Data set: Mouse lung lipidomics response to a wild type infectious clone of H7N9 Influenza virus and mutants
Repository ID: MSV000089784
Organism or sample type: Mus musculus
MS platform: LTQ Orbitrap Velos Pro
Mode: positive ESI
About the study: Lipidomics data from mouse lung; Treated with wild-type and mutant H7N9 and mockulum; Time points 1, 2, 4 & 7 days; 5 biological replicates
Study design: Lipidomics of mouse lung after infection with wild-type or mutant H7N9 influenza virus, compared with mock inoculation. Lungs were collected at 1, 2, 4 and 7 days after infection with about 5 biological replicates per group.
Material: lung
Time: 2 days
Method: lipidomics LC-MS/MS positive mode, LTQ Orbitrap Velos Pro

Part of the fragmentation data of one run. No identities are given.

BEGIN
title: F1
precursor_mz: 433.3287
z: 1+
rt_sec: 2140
mz         height
289.081    999
275.064    988
141.053    659
127.045    646
85.117     313
307.125    218
293.098    209
99.106     160
148.945    89
287.864    34
END

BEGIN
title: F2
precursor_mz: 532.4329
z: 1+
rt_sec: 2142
mz         height
433.392    999
487.324    625
515.383    395
514.409    354
431.239    163
469.412    140
472.818    99
451.262    77
402.268    64
137.093    54
427.359    39
488.369    38
372.375    38
490.374    32
END

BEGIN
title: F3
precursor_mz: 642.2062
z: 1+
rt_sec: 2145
mz         height
355.068    999
237.078    524
285.008    388
299.060    278
359.027    226
281.050    197
223.063    150
341.016    134
149.044    95
225.042    52
221.083    46
266.997    43
429.087    39
371.100    38
END

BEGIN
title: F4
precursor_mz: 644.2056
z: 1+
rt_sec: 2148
mz         height
595.190    999
373.078    390
357.095    287
447.150    235
609.191    218
371.126    200
355.187    181
372.098    144
594.337    126
356.142    110
579.143    74
223.117    71
445.167    57
446.182    55
END

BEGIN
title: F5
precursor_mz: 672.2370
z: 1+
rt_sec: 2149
mz         height
595.154    999
357.057    710
373.051    515
355.077    472
447.123    399
356.054    350
371.093    333
372.127    283
609.197    275
594.354    164
579.094    136
223.007    128
445.176    122
446.195    111
END

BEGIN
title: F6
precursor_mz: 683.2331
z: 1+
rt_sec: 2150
mz         height
638.400    999
665.580    300
498.420    212
637.596    210
625.579    200
585.698    185
624.552    169
601.692    134
666.430    131
664.626    120
620.586    118
488.731    111
629.116    87
409.464    85
END

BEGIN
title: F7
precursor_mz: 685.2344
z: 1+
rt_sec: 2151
mz         height
430.074    999
429.062    492
355.001    186
667.503    164
356.153    140
341.942    124
341.061    121
629.327    88
587.612    52
666.628    47
446.160    42
625.459    39
500.483    30
520.257    30
END

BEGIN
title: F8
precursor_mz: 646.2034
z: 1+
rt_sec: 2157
mz         height
597.118    999
373.065    295
357.042    247
611.165    176
375.031    165
359.041    143
449.092    137
358.110    117
447.084    104
374.060    104
596.047    95
372.130    80
356.087    74
448.163    68
END

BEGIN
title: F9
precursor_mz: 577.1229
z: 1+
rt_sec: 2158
mz         height
559.393    999
355.098    394
560.411    307
221.116    284
489.330    268
558.491    240
541.593    233
265.255    224
313.308    188
281.064    176
503.430    149
414.989    139
517.526    136
429.318    130
END

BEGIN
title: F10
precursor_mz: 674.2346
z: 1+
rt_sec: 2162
mz         height
597.170    999
357.086    621
373.094    430
359.084    405
611.287    253
375.182    245
374.105    231
449.169    230
358.088    214
356.133    207
447.289    196
596.280    150
371.252    126
448.257    109
END

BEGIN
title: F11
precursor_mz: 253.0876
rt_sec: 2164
mz         height
235.130    999
210.983    722
194.970    448
193.046    227
217.122    161
197.127    122
207.176    118
168.932    75
177.124    65
125.060    62
210.229    60
183.143    49
151.124    47
123.043    45
END

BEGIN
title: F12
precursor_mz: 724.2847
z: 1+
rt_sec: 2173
mz         height
364.284    999
706.523    905
583.599    420
539.482    408
366.419    400
365.327    371
665.488    357
661.653    305
707.668    269
625.513    237
361.352    232
679.591    228
705.638    227
589.507    198
END

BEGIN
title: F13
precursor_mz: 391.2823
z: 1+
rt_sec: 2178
mz         height
148.972    999
279.151    875
113.086    315
166.967    238
261.088    198
373.312    90
374.308    24
333.257    21
END

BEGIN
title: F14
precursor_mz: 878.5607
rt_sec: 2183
mz         height
860.619    999
693.611    972
791.602    918
605.394    506
684.386    314
833.772    284
578.016    272
861.746    268
818.723    224
773.606    220
842.381    195
857.146    190
703.531    189
633.553    180
END

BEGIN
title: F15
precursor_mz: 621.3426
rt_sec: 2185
mz         height
415.209    999
565.288    329
239.034    168
225.021    156
337.193    139
229.044    92
509.226    74
161.036    49
281.103    41
416.131    40
351.231    31
433.194    29
335.101    26
295.103    26
END

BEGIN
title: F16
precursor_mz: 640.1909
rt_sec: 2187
mz         height
280.981    999
297.003    854
595.133    592
583.237    477
355.026    464
298.996    283
622.397    221
582.273    169
594.366    159
621.561    127
373.076    122
584.300    117
371.154    110
455.400    105
END

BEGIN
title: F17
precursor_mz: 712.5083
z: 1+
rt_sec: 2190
mz         height
576.548    999
361.211    842
155.008    405
694.449    385
571.613    379
449.307    363
614.587    350
456.313    343
376.277    330
393.399    317
649.594    308
375.355    286
540.337    285
667.199    279
END

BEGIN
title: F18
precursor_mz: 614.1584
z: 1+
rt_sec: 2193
mz         height
597.026    999
299.048    230
297.086    226
357.086    180
281.082    168
283.038    138
298.108    118
282.044    109
356.247    76
595.663    76
355.082    69
301.065    63
359.048    50
598.026    45
END

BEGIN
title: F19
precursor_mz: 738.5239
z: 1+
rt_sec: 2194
mz         height
597.640    999
720.586    909
375.273    887
639.522    454
693.641    297
553.554    244
675.662    222
657.559    205
313.352    170
566.678    141
585.679    133
198.989    116
602.711    113
638.517    104
END

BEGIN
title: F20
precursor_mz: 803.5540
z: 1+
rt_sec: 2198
mz         height
219.173    999
184.072    982
220.176    781
221.180    181
549.469    78
185.075    70
487.984    61
441.981    58
675.426    54
440.728    52
801.846    52
668.323    51
699.505    50
246.050    48
END

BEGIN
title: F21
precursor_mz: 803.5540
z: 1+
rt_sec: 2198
mz         height
219.132    999
220.127    857
786.561    518
785.863    286
221.099    219
730.531    120
203.115    75
729.654    67
204.088    64
561.464    54
784.845    53
618.488    46
754.632    46
562.385    44
END

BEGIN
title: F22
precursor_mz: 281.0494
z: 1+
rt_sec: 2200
mz         height
221.088    999
263.133    925
245.290    194
235.087    107
223.123    66
123.156    63
239.092    61
207.075    53
253.020    49
211.123    48
179.111    46
225.160    42
262.295    42
193.203    40
END

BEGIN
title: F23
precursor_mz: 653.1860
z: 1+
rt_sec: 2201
mz         height
447.261    999
597.347    409
635.424    408
590.567    307
468.458    258
589.602    235
634.763    208
636.400    184
637.222    181
571.548    179
607.584    164
341.367    121
572.484    109
593.584    107
END

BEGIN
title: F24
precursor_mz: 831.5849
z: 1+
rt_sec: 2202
mz         height
219.078    999
220.103    744
637.422    196
221.082    167
813.755    117
203.077    90
283.050    73
184.079    62
646.578    53
812.931    46
204.176    38
771.622    29
772.495    23
786.562    23
END

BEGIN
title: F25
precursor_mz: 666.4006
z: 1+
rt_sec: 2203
mz         height
621.307    999
509.183    416
565.245    111
453.121    104
279.113    102
335.175    82
433.151    80
271.205    73
223.051    45
215.142    31
184.072    27
END

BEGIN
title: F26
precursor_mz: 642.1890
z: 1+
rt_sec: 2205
mz         height
297.029    999
596.989    983
299.073    783
281.092    650
283.036    500
371.082    487
593.242    475
355.209    458
282.068    398
357.099    349
298.086    304
623.822    287
373.147    285
445.171    266
END

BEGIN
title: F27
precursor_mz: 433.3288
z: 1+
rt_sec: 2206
mz         height
275.133    999
289.092    971
141.078    575
127.074    475
85.087     241
149.006    217
307.168    178
293.181    150
99.121     120
321.009    42
289.800    26
322.974    24
END

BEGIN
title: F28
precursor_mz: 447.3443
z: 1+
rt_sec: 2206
mz         height
307.151    999
289.004    568
141.030    546
85.073     200
166.959    92
99.085     86
148.935    77
431.060    62
83.113     60
END

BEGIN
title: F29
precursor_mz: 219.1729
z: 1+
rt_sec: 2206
mz         height
203.210    999
201.121    522
178.165    273
159.088    197
177.081    137
135.163    117
173.115    112
157.192    97
162.804    71
161.185    45
191.146    43
126.068    39
96.019     38
END

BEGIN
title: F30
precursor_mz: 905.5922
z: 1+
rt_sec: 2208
mz         height
283.018    999
286.989    282
600.503    236
313.273    177
645.480    164
623.500    159
765.465    136
314.276    113
287.992    93
198.973    53
95.085     49
91.054     47
265.008    43
288.994    42
END

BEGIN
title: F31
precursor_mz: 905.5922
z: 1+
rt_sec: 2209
mz         height
600.548    999
599.552    252
645.523    247
765.587    28
601.278    26
283.007    25
623.654    21
END

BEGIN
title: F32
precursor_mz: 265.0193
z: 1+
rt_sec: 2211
mz         height
247.158    999
246.255    158
229.159    119
205.119    91
149.129    89
223.168    81
188.970    79
109.133    79
123.094    77
248.134    75
207.208    73
137.106    65
177.166    59
187.199    52
END

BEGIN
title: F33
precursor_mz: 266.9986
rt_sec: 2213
mz         height
249.141    999
169.142    232
211.135    195
231.179    187
207.093    122
221.144    93
203.126    77
121.141    66
151.199    66
225.217    63
123.067    62
209.181    59
222.234    38
142.995    37
END

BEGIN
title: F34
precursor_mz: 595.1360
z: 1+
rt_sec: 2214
mz         height
576.540    999
577.488    527
184.028    214
549.438    132
356.130    107
578.357    107
550.470    79
281.050    75
531.255    68
355.119    61
535.314    58
539.330    49
351.292    47
503.429    46
END

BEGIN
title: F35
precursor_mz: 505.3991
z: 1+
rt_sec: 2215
mz         height
487.495    999
489.203    428
460.419    351
417.149    329
488.514    278
283.179    193
281.128    176
469.401    172
301.121    134
442.473    125
282.108    120
445.412    112
343.136    110
446.406    105
END

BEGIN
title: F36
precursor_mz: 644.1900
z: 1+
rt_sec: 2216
mz         height
599.121    999
283.071    684
299.100    579
595.135    559
301.097    506
626.488    434
581.366    314
373.109    302
282.027    269
298.201    269
357.197    242
625.627    237
627.472    228
300.102    225
END

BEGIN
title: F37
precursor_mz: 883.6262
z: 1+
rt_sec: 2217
mz         height
283.018    999
284.021    298
285.023    211
100.112    173
623.488    169
313.273    140
601.509    90
219.174    58
314.278    55
446.151    55
447.165    40
367.261    36
203.052    34
616.317    30
END

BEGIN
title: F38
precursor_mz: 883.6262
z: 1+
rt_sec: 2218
mz         height
623.565    999
622.625    205
621.651    160
283.056    119
601.575    88
665.443    68
865.614    68
624.468    52
367.323    50
842.571    46
284.025    37
664.359    31
698.629    28
447.282    27
END

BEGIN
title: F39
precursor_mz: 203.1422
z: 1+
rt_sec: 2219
mz         height
193.005    999
161.963    553
143.020    462
161.081    220
142.139    136
186.203    122
185.134    91
147.152    90
175.152    89
145.143    86
193.834    70
160.129    62
143.905    61
125.993    55
END

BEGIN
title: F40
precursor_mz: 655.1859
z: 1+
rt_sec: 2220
mz         height
599.388    999
637.451    630
638.373    533
592.483    383
341.212    265
591.503    249
610.426    246
371.385    189
609.354    177
636.474    163
195.050    159
595.378    158
573.666    157
597.419    157
END

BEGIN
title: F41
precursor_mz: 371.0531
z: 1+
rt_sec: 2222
mz         height
355.060    999
328.970    818
259.122    248
352.980    200
194.954    186
294.930    95
311.008    75
241.111    71
128.975    59
146.993    47
325.323    38
268.958    23
329.792    21
203.078    21
END

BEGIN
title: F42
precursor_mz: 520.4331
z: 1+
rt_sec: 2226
mz         height
502.388    999
503.433    984
475.238    953
430.066    642
504.166    642
457.249    227
281.141    160
429.175    122
416.118    119
501.419    105
419.147    99
485.434    94
183.915    90
444.290    81
END

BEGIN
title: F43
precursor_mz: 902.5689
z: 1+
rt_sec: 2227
mz         height
286.910    999
842.630    343
884.609    270
469.423    157
647.408    152
717.593    136
603.482    128
456.387    128
885.578    107
455.417    100
844.653    96
846.227    81
684.361    77
857.662    76
END

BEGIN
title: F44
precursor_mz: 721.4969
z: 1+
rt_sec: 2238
mz         height
184.072    999
100.112    125
185.077    119
210.904    35
583.438    33
445.963    33
106.094    32
397.457    32
210.098    32
498.088    31
556.241    30
176.817    29
106.933    29
463.001    28
END

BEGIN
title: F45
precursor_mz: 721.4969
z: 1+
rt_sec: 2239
mz         height
703.616    999
184.085    657
622.481    442
549.691    304
704.666    287
185.123    218
578.790    215
658.685    210
712.287    174
536.487    159
595.559    156
665.378    147
547.548    143
623.584    143
END

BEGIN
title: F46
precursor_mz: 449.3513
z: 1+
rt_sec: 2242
mz         height
309.127    999
308.131    739
141.054    672
142.059    630
290.149    558
291.119    497
313.234    235
307.169    234
431.345    215
86.080     158
289.215    150
99.085     146
143.060    145
393.031    95
END

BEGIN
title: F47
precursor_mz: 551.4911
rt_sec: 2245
mz         height
238.238    999
237.224    952
239.253    874
240.241    701
220.175    235
219.200    214
123.100    183
137.074    168
476.510    166
135.138    156
294.266    143
477.537    139
149.051    131
241.248    128
END

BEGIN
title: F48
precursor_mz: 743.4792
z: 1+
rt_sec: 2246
mz         height
571.525    999
194.935    845
549.519    840
589.515    83
487.313    42
725.669    27
176.974    24
413.255    22
507.341    21
END

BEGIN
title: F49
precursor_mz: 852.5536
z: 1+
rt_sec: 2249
mz         height
794.598    999
834.735    699
667.694    643
767.600    264
549.522    155
835.892    151
765.636    136
807.745    107
816.598    107
607.540    84
623.615    81
747.594    80
184.128    78
792.418    76
END

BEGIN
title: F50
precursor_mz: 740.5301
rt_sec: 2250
mz         height
523.548    999
599.591    643
722.619    533
695.588    442
681.611    383
723.555    280
642.600    176
682.608    138
705.394    93
641.564    92
659.018    91
677.645    88
687.577    79
433.138    78
END

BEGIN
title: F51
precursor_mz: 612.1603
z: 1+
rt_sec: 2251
mz         height
355.068    999
299.060    904
281.050    636
223.062    556
225.042    191
285.008    101
297.081    90
357.066    89
302.847    26
298.874    26
541.043    23
336.129    21
END

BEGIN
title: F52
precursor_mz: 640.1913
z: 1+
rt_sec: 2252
mz         height
297.077    999
281.026    909
594.993    851
355.108    690
298.888    360
373.022    224
371.172    190
583.400    154
622.295    134
577.526    119
281.940    68
621.245    67
623.742    55
223.162    52
END

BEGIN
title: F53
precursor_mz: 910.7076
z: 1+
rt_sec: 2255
mz         height
650.663    999
649.622    695
893.674    536
765.538    522
892.508    467
648.629    330
595.566    285
725.613    246
874.788    199
637.694    183
647.536    168
283.001    164
636.870    163
825.616    157
END

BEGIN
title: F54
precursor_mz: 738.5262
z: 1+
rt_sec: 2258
mz         height
566.534    999
602.624    784
720.659    755
597.595    574
675.495    374
154.929    291
264.215    275
375.315    226
718.999    220
301.238    204
721.716    202
302.295    201
596.645    196
506.531    186
END

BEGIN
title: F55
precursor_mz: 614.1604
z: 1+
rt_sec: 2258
mz         height
357.066    999
299.060    750
223.063    748
355.068    580
301.057    560
281.050    558
283.046    477
300.062    360
356.068    349
282.049    275
225.056    224
224.063    142
285.008    105
227.038    93
END

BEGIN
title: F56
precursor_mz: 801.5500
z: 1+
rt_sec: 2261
mz         height
219.084    999
784.518    305
783.748    210
728.408    125
183.986    87
203.040    82
782.721    38
559.708    25
560.354    25
671.977    24
616.518    23
END

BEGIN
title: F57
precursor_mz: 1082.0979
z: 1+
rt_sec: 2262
mz         height
1065.113   999
601.095    693
573.128    203
619.313    36
1063.852   35
1062.897   28
1065.917   23
END

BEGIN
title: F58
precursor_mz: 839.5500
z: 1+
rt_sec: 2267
mz         height
654.578    999
653.672    104
821.471    102
652.686    52
822.473    49
198.929    41
780.838    38
576.750    38
765.360    36
667.477    34
655.569    31
632.659    28
583.396    23
803.663    20
END

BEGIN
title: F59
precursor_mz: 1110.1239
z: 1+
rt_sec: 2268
mz         height
1092.051   999
1092.910   807
938.081    755
1074.991   700
989.279    594
484.303    582
1049.758   458
1023.665   435
815.543    365
665.460    361
1065.871   344
689.890    340
934.477    314
431.199    299
END

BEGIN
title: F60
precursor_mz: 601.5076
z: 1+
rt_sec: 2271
mz         height
314.258    999
315.261    592
313.246    524
270.172    58
265.218    49
269.165    48
204.126    40
319.337    40
203.174    38
583.451    31
271.176    31
263.257    29
368.340    25
527.483    25
END
